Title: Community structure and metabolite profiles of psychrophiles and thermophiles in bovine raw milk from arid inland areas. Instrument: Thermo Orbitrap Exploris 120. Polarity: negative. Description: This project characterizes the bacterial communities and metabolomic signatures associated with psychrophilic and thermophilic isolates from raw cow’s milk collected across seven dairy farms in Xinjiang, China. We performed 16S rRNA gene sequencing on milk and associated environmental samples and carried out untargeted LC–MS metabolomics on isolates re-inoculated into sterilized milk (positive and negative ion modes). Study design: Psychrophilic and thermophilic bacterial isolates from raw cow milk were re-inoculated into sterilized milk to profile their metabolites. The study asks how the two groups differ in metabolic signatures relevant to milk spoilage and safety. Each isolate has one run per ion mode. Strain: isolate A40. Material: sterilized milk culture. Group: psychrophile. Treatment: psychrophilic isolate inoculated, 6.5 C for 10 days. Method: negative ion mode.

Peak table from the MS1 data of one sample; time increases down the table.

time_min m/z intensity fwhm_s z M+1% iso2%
5.82 345.266 3.5e4 6 - - -
5.82 715.514 2.7e4 2 - - -
5.82 258.053 2.2e4 3 - - -
5.82 349.009 2.0e4 1 - - -
5.82 112.052 2.0e4 2 - - -
5.82 744.554 1.9e4 3 - - -
5.83 889.499 3.6e4 2 - - -
5.83 299.224 3.1e4 4 - - -
5.83 608.457 2.3e4 2 - - -
5.83 509.291 8.8e4 3 - - -
5.83 341.271 3.5e4 2 - - -
5.83 182.989 3.3e4 18 - - -
5.83 387.115 2.7e4 3 - - -
5.84 860.538 1.8e5 2 1 48 -
5.84 273.884 1.9e4 2 - - -
5.84 653.304 8.2e4 2 - - -
5.84 655.307 3.9e4 2 - - -
5.84 583.301 3.4e4 3 - - -
5.84 415.320 3.1e4 2 - - -
5.84 906.345 2.3e4 2 - - -
5.84 869.647 2.3e4 2 - - -
5.85 965.401 2.0e5 2 1 66 36
5.85 947.390 1.9e5 2 1 65 47
5.85 577.052 1.7e5 30 1 38 -
5.85 489.132 1.1e5 2 - - -
5.85 547.285 1.1e5 2 1 39 -
5.85 585.083 5.1e4 30 1 61 -
5.85 136.863 5.0e4 18 - - -
5.85 513.124 4.7e4 2 - - -
5.85 327.255 4.7e4 4 - - -
5.85 545.080 3.4e4 8 - - -
5.85 377.087 3.2e4 19 - - -
5.85 183.005 3.2e4 8 - - -
5.85 617.098 2.9e4 2 - - -
5.85 312.096 2.7e4 3 - - -
5.85 410.207 2.4e4 10 - - -
5.85 146.922 2.1e4 6 - - -
5.85 575.186 1.8e5 37 1 42 -
5.85 449.175 1.4e5 2 - - -
5.85 527.259 1.1e5 11 - - -
5.85 381.208 5.5e4 4 - - -
5.85 526.117 5.2e4 7 - - -
5.85 451.172 4.4e4 3 - - -
5.85 829.584 3.8e4 5 - - -
5.85 725.071 3.0e4 3 - - -
5.85 395.267 2.1e4 2 - - -
5.86 341.307 1.6e5 11 1 26 -
5.86 211.135 5.5e4 3 - - -
5.86 218.964 3.6e4 17 - - -
5.86 629.306 3.4e4 6 - - -
5.86 642.272 3.2e4 3 - - -
5.86 125.025 2.5e4 2 - - -
5.86 683.427 2.3e4 2 - - -
5.86 458.027 4.0e4 21 - - -
5.86 329.153 2.5e4 2 - - -
5.86 660.501 2.4e4 5 - - -
5.86 692.139 2.0e4 2 - - -
5.87 453.200 1.6e5 2 1 29 -
5.87 576.055 1.3e5 31 - - -
5.87 543.106 9.5e4 21 - - -
5.87 544.105 7.2e4 16 - - -
5.87 393.018 5.9e4 42 - - -
5.87 382.988 5.1e4 2 - - -
5.87 602.073 4.9e4 7 - - -
5.87 849.650 3.1e4 7 - - -
5.87 607.297 2.5e4 3 - - -
5.87 674.113 2.3e4 6 - - -
5.87 473.244 1.9e4 2 - - -
5.87 299.027 3.6e4 3 - - -
5.87 978.757 2.8e4 2 - - -
5.87 821.570 2.3e4 3 - - -
5.88 656.114 1.2e5 3 1 30 -
5.88 837.190 2.2e4 2 - - -
5.88 739.049 9.6e4 3 1 33 -
5.88 711.054 5.5e4 3 - - -
5.88 667.101 2.1e4 2 - - -
5.88 629.095 6.5e4 3 - - -
5.88 118.933 3.4e4 3 - - -
5.88 309.172 2.5e4 3 - - -
5.88 563.068 2.4e4 4 - - -
5.88 283.229 2.4e4 3 - - -
5.88 257.070 2.2e4 2 - - -
5.89 573.334 1.3e5 2 1 28 -
5.89 389.292 5.5e4 5 - - -
5.89 242.083 4.6e4 3 - - -
5.89 539.129 3.7e4 2 - - -
5.89 154.999 2.5e4 2 - - -
5.89 407.188 1.1e5 4 - - -
5.89 317.213 3.4e4 5 - - -
5.89 590.126 2.8e4 2 - - -
5.89 536.988 2.4e4 2 - - -
5.90 521.067 1.1e5 61 - - -
5.90 819.319 6.7e4 3 1 58 -
5.90 323.224 5.2e4 3 - - -
5.90 419.212 4.3e4 1 - - -
5.90 479.120 3.7e4 2 - - -
5.90 554.181 3.5e4 13 - - -
5.90 562.309 2.7e4 5 - - -
5.90 700.498 2.7e4 7 - - -
5.90 405.251 2.6e4 2 - - -
5.90 180.990 2.6e4 3 - - -
5.90 700.416 2.4e4 2 - - -
5.90 200.860 2.1e4 1 - - -
5.90 767.544 2.1e4 3 - - -
5.90 439.127 1.9e5 2 1 29 -
5.90 345.033 5.3e4 3 - - -
5.90 565.317 4.2e4 3 - - -
5.90 583.300 3.9e4 4 - - -
5.90 424.179 3.3e4 2 - - -
5.90 273.892 2.3e4 2 - - -
5.91 617.360 9.1e4 2 - - -
5.91 603.142 5.0e4 14 - - -
5.91 397.160 4.4e4 3 - - -
5.91 528.262 3.9e4 8 - - -
5.91 256.073 3.5e4 6 - - -
5.91 647.041 3.3e4 2 - - -
5.91 730.542 3.1e4 4 - - -
5.91 408.192 2.4e4 3 - - -
5.91 801.308 5.9e4 3 1 59 -
5.91 661.385 4.4e4 2 - - -
5.91 955.192 3.7e4 4 - - -
5.91 359.085 2.4e4 4 - - -
5.91 876.509 2.2e4 2 - - -
5.91 900.598 2.2e4 3 - - -
5.91 239.078 2.2e4 2 - - -
5.92 529.257 4.5e4 9 - - -
5.92 435.253 4.3e4 7 - - -
5.92 317.891 3.6e4 4 - - -
5.92 199.852 3.1e4 6 - - -
5.92 812.543 2.7e4 2 - - -
5.92 221.155 2.7e4 2 - - -
5.92 655.163 2.6e4 6 - - -
5.92 516.126 2.6e4 2 - - -
5.92 504.103 2.2e4 4 - - -
5.92 425.055 8.4e4 2 - - -
5.92 389.078 6.3e4 3 - - -
5.92 136.899 3.6e4 5 - - -
5.92 744.554 3.1e4 6 - - -
5.92 582.441 2.8e4 3 - - -
5.93 427.052 4.6e4 3 - - -
5.93 138.891 3.7e4 13 - - -
5.93 138.971 3.7e4 12 - - -
5.93 861.645 3.0e4 3 - - -
5.93 297.048 6.0e4 4 - - -
5.93 452.074 5.2e4 3 - - -
5.93 387.240 3.9e4 1 - - -
5.93 309.078 3.8e4 2 - - -
5.93 112.988 2.9e4 7 - - -
5.93 517.263 2.7e4 5 - - -
5.93 365.238 2.6e4 2 - - -
5.94 653.304 1.0e5 2 1 31 -
5.94 322.217 5.3e4 2 - - -
5.94 463.097 4.6e4 15 - - -
5.94 435.935 4.5e4 2 - - -
5.94 154.948 3.6e4 5 - - -
5.94 553.145 1.9e5 9 - - -
5.94 386.165 1.1e5 2 - - -
5.94 599.322 7.2e4 2 - - -
5.94 341.181 6.1e4 4 - - -
5.94 434.936 6.1e4 1 - - -
5.94 693.107 3.7e4 2 - - -
5.94 311.224 3.4e4 8 - - -
5.94 775.065 3.3e4 1 - - -
5.94 901.203 2.5e4 3 - - -
5.95 803.062 7.3e4 2 - - -
5.95 720.126 7.0e4 3 - - -
5.95 528.184 3.3e4 3 - - -
5.95 114.057 2.7e4 6 - - -
5.95 433.318 6.0e4 6 - - -
5.95 309.158 4.2e4 1 - - -
5.95 563.068 3.4e4 2 - - -
5.95 539.129 3.3e4 5 - - -
5.95 127.015 3.2e4 4 - - -
5.95 675.394 3.2e4 4 - - -
5.95 177.041 2.5e4 3 - - -
5.96 522.067 3.8e4 32 - - -
5.96 257.070 2.9e4 2 - - -
5.96 768.556 2.8e4 2 - - -
5.96 850.606 2.2e4 1 - - -
5.96 347.012 1.5e5 37 - - -
5.96 460.208 1.0e5 3 - - -
5.96 442.105 5.3e4 12 - - -
5.96 449.175 4.1e4 3 - - -
5.96 673.397 3.7e4 6 - - -
5.96 510.104 3.1e4 6 - - -
5.96 237.917 2.7e4 2 - - -
5.96 494.343 2.5e4 1 - - -
5.96 756.595 2.5e4 4 - - -
5.96 395.391 2.1e4 3 - - -
5.96 633.318 2.0e4 3 - - -
5.97 539.077 1.1e5 21 1 42 -
5.97 462.100 8.0e4 24 - - -
5.97 817.324 7.7e4 2 - - -
5.97 387.116 6.5e4 5 - - -
5.97 173.829 5.1e4 47 - - -
5.97 447.158 3.3e4 6 - - -
5.97 256.073 3.0e4 3 - - -
5.97 799.315 7.5e4 2 1 66 -
5.97 551.130 7.0e4 2 - - -
5.97 380.245 6.3e4 2 - - -
